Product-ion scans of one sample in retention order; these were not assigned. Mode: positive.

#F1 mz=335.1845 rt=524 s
m/z           интенсивность
335.183       100
317.173       47
119.085       31
289.179       29
145.101       29
317.210       29
303.158       29
121.101       28
271.169       28
107.085       28
135.080       28
299.163       28
257.153       28
133.101       27
275.163       27
109.101       26
95.085        24
243.137       24
109.065       24
105.070       24
159.117       23
161.096       22
173.133       22
157.101       22
149.096       22
81.070        21
173.096       21
201.127       21
93.070        21
171.117       21
245.117       20
299.199       20
197.132       20
123.080       19
211.148       18
215.143       18

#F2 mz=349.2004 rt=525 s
m/z           интенсивность
349.199       100
331.189       78
313.178       46
285.183       44
135.080       38
271.168       34
159.117       32
303.194       31
107.085       30
119.085       29
229.122       27
145.101       26
157.101       26
171.116       25
109.101       25
121.101       23
95.085        23
93.070        22
161.096       22
149.096       22
109.064       21
243.137       21
201.127       21
317.173       21
183.116       21
173.132       21
81.070        20
177.091       20
187.111       19
97.064        19
133.101       19
105.070       19
175.111       18
123.080       18
225.163       18
185.132       18

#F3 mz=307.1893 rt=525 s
m/z           интенсивность
307.189       100
289.179       59
107.085       38
121.101       37
109.065       36
271.169       35
119.085       34
175.112       31
233.153       30
145.101       29
133.101       29
201.127       29
261.184       28
159.116       28
93.070        27
275.162       26
149.096       26
95.085        26
109.101       26
187.111       26
135.080       25
257.152       25
173.133       24
229.122       24
171.116       24
173.096       24
247.133       23
105.070       23
157.101       23
205.122       22
215.106       22
243.174       22
275.130       22
189.127       22
97.065        21
229.158       20

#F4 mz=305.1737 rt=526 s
m/z           интенсивность
305.173       100
287.163       49
245.153       31
151.075       30
109.065       29
159.117       25
259.169       25
161.096       23
203.106       23
145.101       21
133.101       20
171.117       20
119.085       19
157.101       19
269.153       19
227.143       18
107.085       18
187.111       18
241.158       18
135.080       17
287.199       17
213.127       17
105.070       16
131.085       16
185.132       16
173.132       15
147.117       15
81.070        15
199.147       15
93.070        15
109.101       15
95.085        14
231.138       14
245.118       13
121.065       13
287.127       13

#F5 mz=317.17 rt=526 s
m/z           интенсивность
317.173       100
299.163       34
299.200       27
271.169       25
145.101       20
119.085       19
105.070       19
107.085       19
131.085       18
173.096       18
169.101       17
157.101       17
211.148       16
257.153       16
183.117       16
135.080       15
95.049        15
93.070        15
197.132       15
133.101       15
95.085        15
159.116       15
187.112       14
123.080       14
81.070        13
239.142       13
253.159       13
109.065       13
171.117       12
199.112       12
121.101       12
175.111       12
111.044       11
161.096       11
215.143       11
173.132       11

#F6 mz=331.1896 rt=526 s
m/z           интенсивность
331.189       100
313.178       35
285.184       20
135.080       20
95.085        18
107.085       17
271.168       17
119.085       16
171.116       14
295.168       14
267.174       13
145.101       13
81.070        13
225.128       13
133.101       13
123.080       13
161.096       13
121.101       12
183.116       12
143.085       12
175.111       12
157.101       12
109.101       11
149.096       11
159.117       11
105.069       11
211.112       11
313.142       11
185.132       11
187.112       11
201.126       10
253.157       10
95.049        10
239.142       10
197.132       10
169.101       10

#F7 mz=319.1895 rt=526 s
m/z           интенсивность
319.189       100
301.179       68
273.184       40
287.164       35
145.101       34
157.101       31
107.085       31
199.112       29
95.085        29
119.086       28
171.116       26
149.096       25
283.168       25
259.168       25
159.117       24
123.080       24
227.142       23
301.143       23
93.070        22
259.132       22
185.132       22
109.101       21
133.101       21
81.070        21
241.157       21
121.064       20
185.096       20
105.070       20
121.101       20
213.127       19
135.080       19
163.111       19
95.049        19
165.090       19
241.122       19
143.085       18

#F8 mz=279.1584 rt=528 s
m/z           интенсивность
219.138       100
279.158       85
261.149       28
159.116       24
173.132       19
149.023       19
233.153       19
201.127       18
145.101       17
247.132       16
187.111       16
131.085       16
107.085       15
81.070        14
119.085       14
109.065       13
105.070       13
93.070        13
121.101       12
163.112       12
133.101       12
95.085        12
173.096       12
149.096       11
177.091       11
205.122       10
161.096       10
219.106       10
123.080       10
135.080       10
177.127       10
191.143       9
191.106       9
215.143       9
159.080       9
229.123       9

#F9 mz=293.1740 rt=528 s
m/z           интенсивность
275.164       100
293.174       90
153.054       57
121.101       57
247.169       43
215.143       35
109.101       34
229.159       34
173.132       33
133.101       33
95.085        31
233.153       31
145.101       31
159.117       30
191.107       29
109.065       29
135.080       29
173.096       29
107.085       29
261.147       28
119.085       27
233.116       26
81.070        26
187.112       26
257.153       26
189.127       26
85.065        25
201.127       24
105.070       23
123.080       23
187.148       22
147.117       22
261.110       22
95.049        22
93.070        22
111.044       22

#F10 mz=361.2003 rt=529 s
m/z           интенсивность
361.199       100
343.189       38
107.085       24
157.101       23
133.101       22
95.085        21
329.174       19
105.070       19
109.065       19
135.080       19
121.101       19
315.196       19
93.070        18
145.101       18
187.148       17
109.101       17
123.080       17
283.168       16
149.096       16
325.179       15
301.178       14
131.085       14
161.096       14
95.049        14
119.085       14
187.111       14
147.081       14
173.096       13
213.128       13
83.049        13
241.122       13
143.085       13
137.096       12
175.111       12
171.117       12
159.117       12

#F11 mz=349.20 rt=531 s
m/z           интенсивность
349.200       100
331.190       53
285.184       36
107.086       34
257.153       30
119.085       28
145.101       26
157.101       26
95.086        26
313.179       26
109.065       25
159.117       25
109.101       24
332.193       24
105.070       23
161.096       23
121.101       23
317.174       22
231.139       22
271.169       22
171.116       22
229.122       21
123.080       21
149.096       20
187.112       20
93.070        20
289.179       19
303.197       19
81.070        19
183.116       19
147.117       19
131.085       18
151.075       18
175.111       18
133.101       18
121.065       17

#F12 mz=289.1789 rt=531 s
m/z           интенсивность
289.179       100
271.169       48
151.075       37
229.158       20
187.111       19
229.122       19
145.101       19
243.174       19
231.137       18
159.117       17
271.133       17
109.065       17
93.070        16
119.085       16
201.128       16
135.080       16
95.085        16
171.117       16
185.132       15
173.096       15
107.085       15
121.101       15
157.101       14
133.101       14
183.117       14
105.070       14
169.100       14
215.106       13
213.127       13
161.096       13
243.138       12
189.127       12
211.148       12
225.164       12
123.080       12
211.111       12

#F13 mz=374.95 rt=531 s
m/z           интенсивность
301.899       100
220.983       27
222.981       25
374.953       8

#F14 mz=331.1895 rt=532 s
m/z           интенсивность
331.189       100
313.179       34
109.101       20
285.184       19
159.080       19
111.117       16
185.096       13
225.163       13
107.085       13
145.101       12
159.117       11
271.168       11
157.101       11
295.169       10
81.070        10
161.096       10
267.174       10
171.117       10
269.189       10
183.117       10
119.085       9
147.080       9
133.101       9
229.121       9
169.101       9
225.127       9
187.111       9
93.070        9
109.064       8
135.080       8
197.132       8
95.086        8
173.096       8
211.112       8
143.086       8
253.159       7

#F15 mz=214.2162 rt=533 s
m/z           интенсивность
214.216       100
95.085        21
81.070        14
109.101       9
83.085        8
141.000       7
97.101        6
196.205       5
158.027       4
149.940       4
123.117       3
131.930       3
95.049        1

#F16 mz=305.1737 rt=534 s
m/z           интенсивность
305.173       100
287.163       44
109.065       28
245.153       24
159.117       24
107.085       24
259.169       23
163.075       22
157.101       21
109.101       20
227.143       20
171.116       19
151.075       19
119.085       18
145.101       18
247.132       17
93.070        17
95.085        17
185.132       15
187.111       15
287.199       15
121.101       15
229.122       15
133.101       15
185.096       15
205.122       15
105.070       14
135.080       14
123.080       14
161.096       14
201.127       13
213.127       13
269.153       13
173.132       13
143.085       13
175.112       13

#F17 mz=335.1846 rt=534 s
m/z           интенсивность
335.183       100
119.085       50
109.101       45
317.174       44
303.159       40
145.101       39
107.085       37
121.101       35
133.101       35
95.085        35
159.117       34
149.096       32
161.096       32
317.211       31
289.179       31
257.153       31
81.070        31
275.163       30
243.138       30
157.101       30
271.169       30
105.070       29
187.111       28
93.070        27
109.065       26
173.132       25
171.117       25
215.142       25
163.112       25
261.148       24
299.163       24
175.111       23
123.080       23
131.085       23
173.096       23
229.158       22

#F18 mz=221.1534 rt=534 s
m/z           интенсивность
221.153       100
161.132       43
189.127       42
119.085       30
121.101       28
179.106       24
135.117       24
161.096       21
105.070       21
133.101       20
147.080       19
171.117       18
163.111       16
147.117       15
149.096       13
175.112       11
107.085       11
165.055       10
189.091       9
203.107       9
203.142       9
137.096       9
81.070        8
133.064       7
109.065       7
135.080       7
93.070        7
145.101       7
175.147       7
165.091       7
143.086       7
83.049        6
137.060       6
151.075       5
95.086        5
91.054        5

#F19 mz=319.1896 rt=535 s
m/z           интенсивность
319.189       100
301.179       52
273.184       30
145.101       30
119.086       27
107.085       27
287.164       27
157.101       27
171.117       26
185.132       25
259.167       25
133.101       25
159.117       24
283.169       24
301.143       24
95.085        23
81.070        23
173.132       22
109.065       22
199.112       21
203.107       21
121.101       21
241.159       21
93.070        21
175.112       20
149.096       20
217.122       20
173.096       20
135.080       20
163.111       19
227.142       19
105.070       19
143.085       18
245.116       18
161.096       18
187.111       18

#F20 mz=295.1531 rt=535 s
m/z           интенсивность
249.148       100
235.132       64
263.127       59
217.122       32
295.153       32
189.127       26
277.143       18
193.122       18
175.111       16
203.106       13
197.080       13
157.101       11
159.117       10
119.085       9
133.101       9
245.117       8
202.098       7
174.103       7
161.096       7
147.117       7
221.116       7
107.085       7
277.179       6
95.085        6
189.091       6
131.085       6
125.096       6
147.080       6
231.101       6
185.096       6
187.111       6
123.080       6
149.096       6
145.101       5
163.111       5
105.070       5

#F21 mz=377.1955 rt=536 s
m/z           интенсивность
377.193       100
359.184       37
107.085       33
109.101       31
121.101       30
345.169       29
95.085        29
81.070        27
145.101       26
159.116       26
147.117       25
133.101       25
175.112       24
93.070        24
157.101       24
131.085       24
119.085       23
161.096       22
83.049        22
105.070       22
135.080       22
327.158       21
359.223       21
123.080       21
171.116       21
173.096       20
149.096       20
313.179       20
341.175       20
121.065       20
143.085       20
97.065        19
111.080       19
173.132       19
95.049        19
147.080       19

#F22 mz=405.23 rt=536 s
m/z           интенсивность
405.233       100
387.217       39
105.069       37
107.085       35
135.080       30
109.065       30
119.085       30
133.101       29
95.085        28
109.101       27
121.101       26
121.065       26
81.070        25
93.070        25
97.065        23
145.101       23
171.117       23
123.080       23
373.200       22
159.117       22
91.054        22
197.132       22
149.096       22
95.049        21
161.096       21
187.111       20
147.080       20
151.075       19
373.162       19
175.112       19
369.205       19
189.128       18
157.101       18
83.049        18
185.096       18
159.081       17

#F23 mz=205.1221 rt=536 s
m/z           интенсивность
122.072       100
205.122       27
121.065       27
107.049       17
145.101       8
159.117       8
163.112       5
187.111       5
95.049        4
119.085       4
131.085       4
105.070       3

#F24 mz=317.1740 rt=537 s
m/z           интенсивность
317.173       100
299.164       41
119.085       26
271.169       25
257.154       24
81.070        23
133.101       22
171.117       21
157.101       21
145.101       20
299.200       19
173.132       19
107.086       18
225.127       18
161.096       18
93.070        18
253.158       17
159.117       17
105.070       17
109.101       17
109.065       16
183.117       16
135.080       16
239.143       16
131.086       16
197.132       15
123.080       15
211.148       15
95.085        15
281.153       14
149.096       14
211.112       14
147.081       14
285.148       14
243.138       14
199.111       13

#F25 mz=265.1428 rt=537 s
m/z           интенсивность
135.080       100
205.122       66
187.111       58
247.169       55
219.174       54
247.132       53
265.143       51
145.101       42
159.117       36
119.085       33
107.085       33
177.127       28
173.096       28
233.117       28
163.111       26
123.080       25
191.106       25
219.139       24
105.070       24
131.085       23
95.085        23
93.070        22
109.065       22
149.096       21
133.101       21
99.044        20
147.080       20
137.096       20
163.075       19
165.091       19
81.070        18
121.101       18
177.091       18
159.080       17
229.158       17
229.122       17

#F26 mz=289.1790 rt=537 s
m/z           интенсивность
289.179       100
271.169       52
151.075       27
149.060       22
171.116       21
187.112       19
243.174       18
229.122       17
229.158       16
109.065       16
145.101       15
173.096       15
185.132       14
159.117       14
271.133       14
119.085       13
231.138       13
107.085       13
211.111       12
133.101       12
191.106       12
95.085        12
157.101       12
243.137       12
183.116       12
105.070       12
189.127       11
93.070        11
161.096       11
109.101       11
169.101       11
149.096       11
173.132       11
121.101       10
131.085       10
211.148       10

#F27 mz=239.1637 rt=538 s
m/z           интенсивность
239.164       100
221.153       43
137.096       43
193.122       42
85.065        37
109.065       21
179.106       18
151.075       16
109.101       5
193.158       4
95.085        4
155.106       4
133.101       4
119.085       4
165.090       4
81.070        4
165.127       4
161.096       3
123.080       3
107.085       3
151.111       3
105.070       3
93.070        3
121.101       2
147.117       2
221.117       2
161.132       2
207.101       2
153.091       2
175.112       2
175.148       2
147.080       2
149.096       2
111.080       2
99.044        2
95.049        2

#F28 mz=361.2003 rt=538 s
m/z           интенсивность
361.200       100
127.039       40
329.174       24
343.190       23
269.153       18
283.168       17
107.085       17
95.085        16
145.101       16
81.070        16
97.065        14
159.117       14
119.085       14
105.070       14
121.101       14
315.194       14
109.064       13
93.070        13
157.101       13
109.101       13
133.101       13
85.065        12
131.085       12
135.080       12
123.080       12
171.117       12
95.049        12
301.178       11
325.179       11
143.085       10
185.096       10
115.075       10
187.111       10
173.133       10
195.117       10
311.163       10

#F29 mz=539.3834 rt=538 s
m/z           интенсивность
539.384       100
521.373       15
95.085        4
81.070        4
98.096        4
109.101       4
133.101       3
119.085       3
107.085       2
105.070       2
131.085       2
143.086       2
137.096       2
109.065       2
286.216       2
97.065        1
93.070        1
123.117       1
111.080       1
145.101       1
447.346       1
125.060       1
161.095       1
135.081       1
165.128       1
189.090       1
185.132       1
113.059       1
129.069       1
157.101       1
185.095       1
503.365       1
147.081       1
135.116       1
173.096       1
171.116       1

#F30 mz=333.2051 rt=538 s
m/z           интенсивность
333.205       100
315.194       47
315.158       28
171.116       26
95.085        25
119.085       24
107.085       24
213.127       24
105.070       23
109.064       23
145.101       22
135.080       22
297.184       22
287.199       22
121.101       22
133.101       22
93.070        21
157.101       20
159.116       20
161.096       20
81.070        20
173.095       19
187.111       19
255.137       18
255.174       18
137.096       18
269.189       18
301.143       18
143.085       17
95.049        17
185.132       17
287.163       17
123.080       16
175.112       16
147.080       16
231.137       16

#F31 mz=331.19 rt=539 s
m/z           интенсивность
331.189       100
313.179       27
271.169       18
285.184       17
107.085       13
95.085        12
119.085       12
171.116       11
133.101       11
183.116       10
295.169       10
159.116       10
161.096       9
267.174       9
81.070        9
109.101       9
271.133       9
93.070        9
187.112       9
225.128       9
197.132       9
109.065       8
121.101       8
253.159       8
135.080       8
159.080       8
225.162       8
105.070       8
145.101       8
151.075       7
243.138       7
157.101       7
95.049        7
143.085       7
149.096       7
185.132       7

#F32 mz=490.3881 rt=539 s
m/z           интенсивность
110.096       100
490.388       48
472.378       23
184.073       8
93.070        7
81.070        4
107.085       3
119.085       3
454.367       3
145.101       3

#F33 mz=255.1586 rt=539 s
m/z           интенсивность
101.060       100
121.065       67
107.085       61
109.101       54
195.137       45
223.132       43
139.075       43
121.101       40
95.085        37
119.085       37
149.096       32
181.086       31
183.102       31
99.044        30
93.070        29
177.127       29
137.096       27
109.065       27
133.101       27
147.080       26
81.070        26
159.117       25
155.106       24
105.070       24
135.080       24
79.054        24
237.147       24
163.111       22
85.065        21
195.101       21
145.101       20
165.091       20
167.070       19
205.121       19
123.080       19
255.159       18

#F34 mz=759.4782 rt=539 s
m/z           интенсивность
759.478       100
727.452       93
709.441       30
691.426       12
741.462       5
107.085       3
387.266       3
149.095       3
701.917       3
265.229       3
81.069        3

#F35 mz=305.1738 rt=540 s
m/z           интенсивность
305.173       100
287.163       36
259.169       25
245.153       22
151.111       17
157.101       17
109.065       17
159.117       17
119.085       17
179.070       16
145.101       15
181.086       14
151.075       14
107.085       14
269.153       13
95.085        13
121.101       13
171.117       12
227.143       12
131.085       12
241.157       12
133.101       12
199.148       11
199.111       11
287.200       11
173.133       11
185.133       11
93.070        11
175.111       10
149.096       10
213.127       10
189.127       10
109.101       10
185.096       9
263.164       9
161.096       9

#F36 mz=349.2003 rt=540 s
m/z           интенсивность
349.199       100
331.189       49
119.085       35
95.085        34
107.085       33
171.116       32
285.184       32
105.070       31
271.169       30
123.080       28
121.101       27
313.178       27
109.101       25
81.070        25
133.101       24
317.174       24
109.064       23
145.101       23
151.075       23
257.153       23
187.111       23
159.116       22
131.086       22
157.101       22
135.081       21
197.132       21
203.107       21
299.164       20
303.194       20
289.179       20
229.123       20
175.112       19
93.070        19
147.080       19
91.054        19
163.112       19

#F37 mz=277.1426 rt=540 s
m/z           интенсивность
231.138       100
259.132       75
277.143       51
241.122       37
217.122       33
165.091       27
189.091       25
203.106       24
215.106       21
189.127       19
213.127       19
185.132       17
259.168       16
157.101       16
171.116       15
175.112       15
199.111       15
93.070        14
151.075       13
161.096       13
235.169       13
139.075       12
133.101       12
107.085       11
171.138       11
119.085       11
203.143       11
145.101       11
159.116       10
105.070       10
226.098       10
143.085       9
135.080       9
175.075       9
149.096       9
121.101       9

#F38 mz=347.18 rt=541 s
m/z           интенсивность
347.183       100
329.174       33
301.178       27
133.101       27
283.169       27
119.085       27
315.158       26
107.085       26
287.164       24
269.153       24
157.101       23
145.101       22
95.085        22
171.117       21
105.070       21
185.132       21
93.070        20
109.064       20
109.101       20
311.163       19
131.085       18
81.070        18
121.101       18
213.127       17
135.080       17
255.175       17
159.117       17
199.111       16
161.096       16
183.116       16
315.195       16
149.096       16
121.065       15
173.096       15
255.137       15
97.065        15

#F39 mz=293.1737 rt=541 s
m/z           интенсивность
293.174       100
275.164       88
261.147       75
107.085       71
119.085       68
159.116       67
95.085        63
145.101       60
215.143       60
233.153       55
133.101       53
247.168       53
275.197       52
173.096       52
173.132       51
125.096       51
105.070       49
147.080       47
109.065       47
187.111       46
201.127       44
131.086       44
187.148       44
123.080       43
121.101       43
149.096       43
109.101       41
85.065        40
135.044       40
175.111       40
191.107       39
93.070        39
147.116       38
81.070        38
261.112       37
229.158       37

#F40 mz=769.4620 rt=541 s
m/z           интенсивность
769.462       100
709.441       25
691.430       11
673.420       4
751.452       2
655.407       1
